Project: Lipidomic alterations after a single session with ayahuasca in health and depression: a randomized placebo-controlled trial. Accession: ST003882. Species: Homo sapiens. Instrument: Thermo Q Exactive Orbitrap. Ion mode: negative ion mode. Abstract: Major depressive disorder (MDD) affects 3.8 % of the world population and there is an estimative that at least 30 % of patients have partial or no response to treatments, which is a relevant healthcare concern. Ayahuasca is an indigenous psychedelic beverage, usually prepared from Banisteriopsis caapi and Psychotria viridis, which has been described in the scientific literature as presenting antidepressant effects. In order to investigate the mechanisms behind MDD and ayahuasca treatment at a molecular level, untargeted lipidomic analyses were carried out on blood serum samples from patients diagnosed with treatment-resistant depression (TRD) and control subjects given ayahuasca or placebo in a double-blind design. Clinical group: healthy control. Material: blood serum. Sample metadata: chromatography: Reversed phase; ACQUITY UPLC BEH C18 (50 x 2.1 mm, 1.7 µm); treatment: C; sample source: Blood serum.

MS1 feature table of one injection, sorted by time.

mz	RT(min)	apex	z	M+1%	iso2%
229.1443	5.25	9.5e4	-	-	-
153.0921	5.25	8.4e4	-	-	-
428.9149	5.25	7.8e4	-	-	-
205.1598	5.25	7.8e4	-	-	-
508.8128	5.26	7.8e4	-	-	-
443.2428	5.26	7.6e4	-	-	-
140.9724	5.28	1.4e5	-	-	-
125.8999	5.28	1.2e5	-	-	-
213.0156	5.28	8.0e4	-	-	-
451.8759	5.28	7.7e4	-	-	-
165.0407	5.29	8.1e4	-	-	-
175.0974	5.29	8.0e4	-	-	-
389.1819	5.29	7.6e4	-	-	-
372.8654	5.30	1.0e5	-	-	-
290.9059	5.30	7.9e4	-	-	-
159.1026	5.31	1.0e5	-	-	-
319.0336	5.34	9.0e4	-	-	-
376.1861	5.34	8.8e4	-	-	-
283.1916	5.34	8.2e4	-	-	-
301.1295	5.36	7.9e4	-	-	-
567.2246	5.37	1.5e5	-	-	-
189.0073	5.37	9.1e4	-	-	-
136.8630	5.38	1.0e5	-	-	-
624.2354	5.38	9.6e4	-	-	-
132.8678	5.40	3.2e5	-	-	-
252.9786	5.40	2.6e5	-	-	-
216.9887	5.40	1.7e5	-	-	-
548.2580	5.40	1.5e5	-	-	-
125.9000	5.40	1.5e5	-	-	-
183.0046	5.40	7.7e4	-	-	-
100.9336	5.41	1.4e5	-	-	-
299.1498	5.41	1.1e5	-	-	-
246.9941	5.41	1.1e5	-	-	-
169.0170	5.41	1.0e5	-	-	-
445.2570	5.42	2.6e5	-	-	-
541.3228	5.42	2.4e5	-	-	-
126.9872	5.42	1.4e5	-	-	-
257.2394	5.42	1.3e5	-	-	-
140.9862	5.42	1.3e5	-	-	-
249.1496	5.42	1.2e5	-	-	-
213.0256	5.43	2.8e5	-	-	-
242.2206	5.43	2.7e5	-	-	-
613.5409	5.43	2.4e5	-	-	-
228.0452	5.43	2.1e5	-	-	-
313.1648	5.43	1.5e5	-	-	-
248.0799	5.43	1.5e5	-	-	-
401.2179	5.43	1.4e5	-	-	-
141.0252	5.43	1.2e5	-	-	-
257.1030	5.43	1.2e5	-	-	-
285.1344	5.43	8.1e4	-	-	-
312.1722	5.44	3.5e5	-	-	-
141.0123	5.44	2.3e5	-	-	-
381.0322	5.44	2.1e5	-	-	-
381.3371	5.44	1.6e5	-	-	-
243.1600	5.44	1.6e5	-	-	-
327.1805	5.44	1.6e5	-	-	-
139.0070	5.44	1.5e5	-	-	-
241.1445	5.44	1.5e5	-	-	-
224.0232	5.44	1.4e5	-	-	-
470.2604	5.44	1.3e5	-	-	-
542.3002	5.44	1.3e5	-	-	-
241.1808	5.44	1.2e5	-	-	-
327.2541	5.44	1.1e5	-	-	-
521.2783	5.44	1.1e5	-	-	-
415.1965	5.44	1.0e5	-	-	-
280.9740	5.46	4.5e5	-	-	-
615.3239	5.46	4.1e5	1	48	-
372.2752	5.46	2.6e5	-	-	-
339.2903	5.46	2.4e5	-	-	-
207.0121	5.46	2.3e5	-	-	-
689.5575	5.46	2.1e5	-	-	-
430.9910	5.46	2.0e5	-	-	-
523.3308	5.46	1.6e5	-	-	-
412.9804	5.46	1.5e5	-	-	-
183.0331	5.46	1.3e5	-	-	-
301.0775	5.46	1.3e5	-	-	-
231.0872	5.46	1.1e5	-	-	-
412.9501	5.46	9.8e4	-	-	-
585.5098	5.47	3.9e5	1	38	-
507.3536	5.47	3.7e5	-	-	-
467.2860	5.47	3.0e5	-	-	-
141.0112	5.47	2.9e5	-	-	-
265.1480	5.47	2.9e5	-	-	-
118.9695	5.47	2.5e5	-	-	-
437.2759	5.47	2.4e5	-	-	-
661.5263	5.47	2.2e5	-	-	-
267.2330	5.47	2.2e5	-	-	-
134.8651	5.47	1.9e5	-	-	-
571.4936	5.47	1.7e5	-	-	-
382.0126	5.47	1.6e5	-	-	-
315.1450	5.47	1.6e5	-	-	-
173.1182	5.47	1.5e5	-	-	-
287.0442	5.47	1.5e5	-	-	-
127.0400	5.47	1.5e5	-	-	-
473.2804	5.47	1.5e5	-	-	-
200.1737	5.47	1.4e5	-	-	-
479.3226	5.47	1.3e5	-	-	-
300.2622	5.47	1.2e5	-	-	-
445.2420	5.47	1.2e5	-	-	-
403.1968	5.47	1.0e5	-	-	-
229.0445	5.47	9.9e4	-	-	-
127.0764	5.47	9.4e4	-	-	-
513.3018	5.48	3.7e5	1	48	-
392.2653	5.48	3.5e5	-	-	-
389.0782	5.48	3.5e5	-	-	-
337.2361	5.48	2.8e5	-	-	-
351.2208	5.48	2.6e5	-	-	-
593.2770	5.48	2.5e5	1	50	-
302.9988	5.48	2.1e5	-	-	-
496.3129	5.48	2.0e5	-	-	-
531.2839	5.48	1.9e5	-	-	-
423.3844	5.48	1.8e5	-	-	-
417.3222	5.48	1.8e5	-	-	-
158.9889	5.48	1.7e5	-	-	-
202.9968	5.48	1.7e5	-	-	-
273.1345	5.48	1.5e5	-	-	-
387.2024	5.48	1.5e5	-	-	-
163.0400	5.48	1.3e5	-	-	-
497.3152	5.48	1.2e5	-	-	-
483.3102	5.48	1.2e5	-	-	-
246.9942	5.48	1.1e5	-	-	-
313.2381	5.48	1.1e5	-	-	-
157.9941	5.48	1.0e5	-	-	-
371.1709	5.48	9.0e4	-	-	-
400.9980	5.49	2.5e5	-	-	-
520.2417	5.49	2.5e5	-	-	-
159.9755	5.49	1.5e5	-	-	-
271.1189	5.49	1.5e5	-	-	-
141.0920	5.49	1.4e5	-	-	-
157.0505	5.49	1.3e5	-	-	-
171.0662	5.49	1.3e5	-	-	-
369.3009	5.49	1.3e5	-	-	-
259.1187	5.49	1.3e5	-	-	-
173.0454	5.49	1.2e5	-	-	-
187.1339	5.49	1.2e5	-	-	-
178.0444	5.49	9.3e4	-	-	-
282.9711	5.50	2.0e5	-	-	-
116.9285	5.50	1.7e5	-	-	-
522.2392	5.50	1.6e5	-	-	-
223.0283	5.50	1.1e5	-	-	-
332.8839	5.50	9.0e4	-	-	-
245.1029	5.53	1.2e5	-	-	-
217.0888	5.54	1.7e5	-	-	-
141.0617	5.54	1.4e5	-	-	-
227.1289	5.54	1.2e5	-	-	-
165.0408	5.54	9.9e4	-	-	-
213.0154	5.54	9.5e4	-	-	-
116.0798	5.54	8.6e4	-	-	-
141.0111	5.55	2.9e5	-	-	-
274.9623	5.55	8.1e4	-	-	-
336.9516	5.55	8.0e4	-	-	-
146.9605	5.56	1.4e5	-	-	-
343.1761	5.56	8.6e4	-	-	-
223.7981	5.58	8.5e4	-	-	-
140.9723	5.59	1.5e5	-	-	-
140.9732	5.60	1.2e5	-	-	-
375.1660	5.60	1.2e5	-	-	-
361.1870	5.60	8.0e4	-	-	-
392.9063	5.61	2.4e5	-	-	-
229.1442	5.61	8.0e4	-	-	-
203.0297	5.62	2.2e5	-	-	-
190.8946	5.62	2.0e5	-	-	-
217.0855	5.62	1.1e5	-	-	-
275.0262	5.62	1.1e5	-	-	-
255.9604	5.62	9.2e4	-	-	-
270.8985	5.64	1.5e5	-	-	-
660.3494	5.64	1.0e5	-	-	-
406.9361	5.65	8.0e4	-	-	-
430.8354	5.66	1.9e5	-	-	-
407.2652	5.66	1.3e5	-	-	-
423.3844	5.66	1.3e5	-	-	-
512.8380	5.66	9.8e4	-	-	-
435.8614	5.66	7.9e4	-	-	-
169.0169	5.66	7.6e4	-	-	-
413.2206	5.67	9.6e4	-	-	-
216.9185	5.68	1.5e5	-	-	-
385.9704	5.68	1.3e5	-	-	-
217.0172	5.68	1.3e5	-	-	-
146.9184	5.68	8.6e4	-	-	-
172.1060	5.68	8.4e4	-	-	-
123.0564	5.68	8.3e4	-	-	-
543.2293	5.70	1.1e5	-	-	-
465.2796	5.70	1.1e5	-	-	-
568.9478	5.70	9.0e4	-	-	-
331.1761	5.70	8.6e4	-	-	-
345.1554	5.70	8.2e4	-	-	-
490.8727	5.70	8.0e4	-	-	-
415.3064	5.71	1.9e5	-	-	-
352.9486	5.71	9.3e4	-	-	-
347.8782	5.71	8.6e4	-	-	-
333.1554	5.71	8.1e4	-	-	-
141.0120	5.72	2.4e5	-	-	-
294.1791	5.72	7.7e4	-	-	-
569.2225	5.74	8.7e4	-	-	-
219.9991	5.74	8.4e4	-	-	-
168.0302	5.76	1.0e5	-	-	-
465.3344	5.76	1.0e5	-	-	-
469.3109	5.76	9.5e4	-	-	-
140.9128	5.77	1.3e5	-	-	-
146.9720	5.78	1.8e5	-	-	-
360.1928	5.78	1.2e5	-	-	-
425.2757	5.78	9.5e4	-	-	-
290.9060	5.78	9.1e4	-	-	-
523.2566	5.79	1.8e5	-	-	-
421.2994	5.79	1.3e5	-	-	-
447.2710	5.79	1.2e5	-	-	-
336.8937	5.79	1.1e5	-	-	-
189.0073	5.79	8.0e4	-	-	-
689.5573	5.80	2.3e5	1	47	-
442.8664	5.80	1.1e5	-	-	-
457.9983	5.80	1.1e5	-	-	-
508.3564	5.80	8.0e4	-	-	-
316.9247	5.80	7.9e4	-	-	-
394.9812	5.83	1.8e5	-	-	-
146.9597	5.83	1.5e5	-	-	-
125.0431	5.83	9.6e4	-	-	-
127.0764	5.83	7.7e4	-	-	-
125.9001	5.84	1.1e5	-	-	-
412.9504	5.84	9.1e4	-	-	-
241.1808	5.85	1.1e5	-	-	-
508.8128	5.85	9.1e4	-	-	-
171.0663	5.85	7.8e4	-	-	-
234.9286	5.87	9.2e4	-	-	-
300.2624	5.87	8.5e4	-	-	-
216.9157	5.88	1.3e5	-	-	-
159.9755	5.89	8.0e4	-	-	-
217.0205	5.89	7.9e4	-	-	-
147.0133	5.90	8.8e4	-	-	-
157.9942	5.90	7.6e4	-	-	-
465.2797	5.91	1.0e5	-	-	-
118.0411	5.91	8.9e4	-	-	-
136.8630	5.91	8.3e4	-	-	-
366.8858	5.92	2.8e5	-	-	-
230.9345	5.92	9.3e4	-	-	-
251.1483	5.92	8.8e4	-	-	-
492.9615	5.92	7.6e4	-	-	-
217.0172	5.94	1.3e5	-	-	-
547.3118	5.94	9.1e4	-	-	-
336.9517	5.94	8.1e4	-	-	-
469.8852	5.95	1.6e5	-	-	-
298.1563	5.95	9.4e4	-	-	-
145.0870	5.95	8.2e4	-	-	-
406.9362	5.95	8.1e4	-	-	-
245.1031	5.95	8.0e4	-	-	-
141.0618	5.96	1.5e5	-	-	-
257.2395	5.96	1.2e5	-	-	-
286.9508	5.96	1.0e5	-	-	-
357.1919	5.96	8.9e4	-	-	-
568.9475	5.96	7.7e4	-	-	-
246.9942	5.97	1.0e5	-	-	-
424.8562	5.97	9.9e4	-	-	-
513.3024	5.98	8.4e4	-	-	-
415.1976	5.98	7.7e4	-	-	-
331.1762	6.00	7.7e4	-	-	-
415.3063	6.02	3.0e5	1	21	-
229.0446	6.02	8.7e4	-	-	-
373.8974	6.03	2.6e5	-	-	-
146.9597	6.03	1.6e5	-	-	-
469.3115	6.03	8.4e4	-	-	-
550.8400	6.03	8.3e4	-	-	-
574.9655	6.03	8.1e4	-	-	-
134.8651	6.05	2.1e5	-	-	-
309.2799	6.05	1.5e5	-	-	-
255.9605	6.05	1.0e5	-	-	-
391.3058	6.05	8.1e4	-	-	-
227.1652	6.06	1.4e5	-	-	-
343.1760	6.06	9.5e4	-	-	-
396.1461	6.06	8.9e4	-	-	-
316.9246	6.06	8.8e4	-	-	-
345.1555	6.06	8.6e4	-	-	-
347.8782	6.06	7.9e4	-	-	-
130.9922	6.07	1.7e5	-	-	-
125.8999	6.08	1.2e5	-	-	-
216.9888	6.09	1.6e5	-	-	-
356.9768	6.09	1.1e5	-	-	-
155.1077	6.09	1.0e5	-	-	-
300.0807	6.09	9.4e4	-	-	-
270.2522	6.11	1.1e5	-	-	-
318.0368	6.11	9.4e4	-	-	-
343.0368	6.11	8.2e4	-	-	-
328.9589	6.12	3.2e5	-	-	-
490.8725	6.12	8.5e4	-	-	-
129.0194	6.12	8.2e4	-	-	-
140.9722	6.13	1.4e5	-	-	-
229.1078	6.13	1.0e5	-	-	-
185.0277	6.13	8.3e4	-	-	-
301.0776	6.13	7.8e4	-	-	-
156.9514	6.13	7.7e4	-	-	-
230.0280	6.14	1.0e5	-	-	-
431.2281	6.14	9.0e4	-	-	-
480.3092	6.14	8.9e4	-	-	-
569.2219	6.15	7.9e4	-	-	-
141.0611	6.17	1.4e5	-	-	-
183.0047	6.17	9.5e4	-	-	-
412.8737	6.17	7.8e4	-	-	-
469.3104	6.18	8.5e4	-	-	-
415.2334	6.18	8.0e4	-	-	-
334.8966	6.19	2.2e5	-	-	-
146.9598	6.19	1.7e5	-	-	-
211.9312	6.19	8.3e4	-	-	-
604.3620	6.20	1.0e5	-	-	-
371.1704	6.20	9.5e4	-	-	-
336.9520	6.20	8.7e4	-	-	-
283.1916	6.20	7.8e4	-	-	-
364.8890	6.21	4.8e5	-	-	-
413.2204	6.21	9.4e4	-	-	-
229.1442	6.21	8.1e4	-	-	-
316.9244	6.23	1.1e5	-	-	-
451.8752	6.23	9.2e4	-	-	-
393.9048	6.24	1.5e5	-	-	-
375.1660	6.24	8.3e4	-	-	-
217.0137	6.25	3.5e5	-	-	-
140.9733	6.25	1.1e5	-	-	-
176.9809	6.25	1.1e5	-	-	-
137.0245	6.25	1.0e5	-	-	-
257.1030	6.27	1.2e5	-	-	-
406.9363	6.27	1.0e5	-	-	-
157.0355	6.27	8.3e4	-	-	-
300.2625	6.29	8.7e4	-	-	-
139.0765	6.29	7.9e4	-	-	-
242.1761	6.30	2.5e5	-	-	-
217.0175	6.30	1.4e5	-	-	-
216.9157	6.30	1.2e5	-	-	-
445.2433	6.31	7.8e4	-	-	-
465.3418	6.33	2.1e5	-	-	-
216.9189	6.33	1.6e5	-	-	-
146.9707	6.33	1.4e5	-	-	-
379.0033	6.33	8.2e4	-	-	-
532.9814	6.35	1.7e5	-	-	-
299.1498	6.35	1.1e5	-	-	-
619.3004	6.35	9.8e4	-	-	-
221.0665	6.35	9.3e4	-	-	-
245.1032	6.35	8.6e4	-	-	-
428.9151	6.35	8.4e4	-	-	-
554.3461	6.36	3.1e5	1	35	-
194.9280	6.36	1.1e5	-	-	-
223.0282	6.36	9.0e4	-	-	-
123.0564	6.36	7.8e4	-	-	-
165.0408	6.37	9.8e4	-	-	-
274.9621	6.37	9.6e4	-	-	-
225.1133	6.37	8.5e4	-	-	-
161.0455	6.37	8.2e4	-	-	-
215.1651	6.37	7.8e4	-	-	-
140.9723	6.38	1.4e5	-	-	-
442.8664	6.38	1.3e5	-	-	-
334.9926	6.38	9.4e4	-	-	-
256.9578	6.38	7.8e4	-	-	-
222.9764	6.38	7.6e4	-	-	-
352.9487	6.39	1.0e5	-	-	-
817.5788	6.39	9.5e4	-	-	-
300.0810	6.39	9.0e4	-	-	-
375.2935	6.41	1.1e5	-	-	-
356.9769	6.41	1.0e5	-	-	-
146.9597	6.42	1.4e5	-	-	-
375.8943	6.42	1.3e5	-	-	-
433.9552	6.42	1.2e5	-	-	-
415.2332	6.42	1.0e5	-	-	-
364.9279	6.43	1.1e5	-	-	-
241.1808	6.43	1.1e5	-	-	-
479.3228	6.43	8.8e4	-	-	-
213.0766	6.43	8.0e4	-	-	-
216.9888	6.44	1.6e5	-	-	-
286.9508	6.44	8.1e4	-	-	-
127.0764	6.44	8.0e4	-	-	-
227.1290	6.46	9.3e4	-	-	-
221.8004	6.46	9.1e4	-	-	-
229.0447	6.46	9.0e4	-	-	-
206.9804	6.46	8.2e4	-	-	-
148.9701	6.47	3.3e5	-	-	-
217.0868	6.47	1.5e5	-	-	-
474.8536	6.47	1.1e5	-	-	-
219.9991	6.47	1.1e5	-	-	-
100.9336	6.47	8.3e4	-	-	-
550.8395	6.47	7.6e4	-	-	-
188.8975	6.48	2.8e5	-	-	-
412.9502	6.48	1.0e5	-	-	-
249.1495	6.48	9.3e4	-	-	-
331.1762	6.48	8.4e4	-	-	-
346.8785	6.50	3.8e5	-	-	-
233.9785	6.50	9.6e4	-	-	-
301.1656	6.51	9.7e4	-	-	-
116.0798	6.51	8.7e4	-	-	-
257.2396	6.51	8.2e4	-	-	-
391.3055	6.51	8.1e4	-	-	-
175.0974	6.53	1.1e5	-	-	-
300.2626	6.53	1.0e5	-	-	-
418.9130	6.53	9.4e4	-	-	-
568.9477	6.53	8.1e4	-	-	-
187.1338	6.54	9.7e4	-	-	-
301.0776	6.54	8.9e4	-	-	-
435.8609	6.54	8.2e4	-	-	-
348.8756	6.55	1.8e5	-	-	-
469.3115	6.55	8.6e4	-	-	-
423.3842	6.58	1.3e5	-	-	-
211.9313	6.58	1.2e5	-	-	-
218.9632	6.58	1.1e5	-	-	-
475.2542	6.58	9.0e4	-	-	-
259.1552	6.58	8.7e4	-	-	-
149.0094	6.58	7.8e4	-	-	-
375.1659	6.59	8.5e4	-	-	-
